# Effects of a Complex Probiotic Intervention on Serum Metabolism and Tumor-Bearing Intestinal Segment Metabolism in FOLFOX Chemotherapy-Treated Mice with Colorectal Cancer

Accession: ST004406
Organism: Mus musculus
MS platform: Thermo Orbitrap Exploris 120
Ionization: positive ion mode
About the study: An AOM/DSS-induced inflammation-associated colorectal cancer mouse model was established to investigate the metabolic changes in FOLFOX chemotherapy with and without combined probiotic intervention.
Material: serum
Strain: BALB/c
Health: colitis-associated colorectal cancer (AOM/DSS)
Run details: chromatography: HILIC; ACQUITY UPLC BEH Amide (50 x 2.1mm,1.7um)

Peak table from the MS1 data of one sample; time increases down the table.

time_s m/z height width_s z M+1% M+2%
13 74.100 5.6e4 5 - - -
13 74.099 1.2e5 4 - - -
15 504.323 1.1e6 3 - - -
15 912.764 2.7e6 3 - - -
15 992.769 2.6e6 3 1 67 -
15 248.070 2.4e6 3 - - -
15 994.784 2.2e6 3 1 63 -
15 942.755 2.1e6 3 - - -
15 151.087 1.7e6 3 - - -
16 888.764 2.9e6 3 1 48 -
16 617.515 2.9e6 3 - - -
16 698.608 2.9e6 3 - - -
16 868.739 2.9e6 3 1 58 -
16 970.784 2.8e6 3 1 53 -
16 575.504 2.8e6 3 - - -
16 892.740 2.8e6 3 1 49 -
16 812.655 2.5e6 3 - - -
16 367.336 2.1e6 3 - - -
16 618.477 2.0e6 3 - - -
16 599.504 1.9e6 3 - - -
16 890.779 1.9e6 3 1 57 -
16 619.530 1.8e6 3 - - -
16 383.332 1.8e6 3 - - -
16 916.795 1.6e6 3 - - -
16 603.535 1.6e6 3 - - -
16 99.642 1.6e6 3 - - -
16 624.516 1.5e6 3 - - -
16 842.723 1.4e6 3 - - -
16 706.539 1.3e6 5 - - -
16 672.522 7.4e5 3 - - -
16 614.481 6.0e5 3 - - -
17 848.770 2.2e6 3 1 51 -
17 564.535 1.7e6 3 - - -
17 383.368 1.1e6 4 - - -
17 296.243 2.9e6 3 - - -
17 779.579 2.0e6 5 - - -
17 237.149 8.9e5 5 - - -
18 268.212 1.5e6 3 - - -
19 776.559 2.8e6 3 - - -
19 724.526 2.5e6 3 - - -
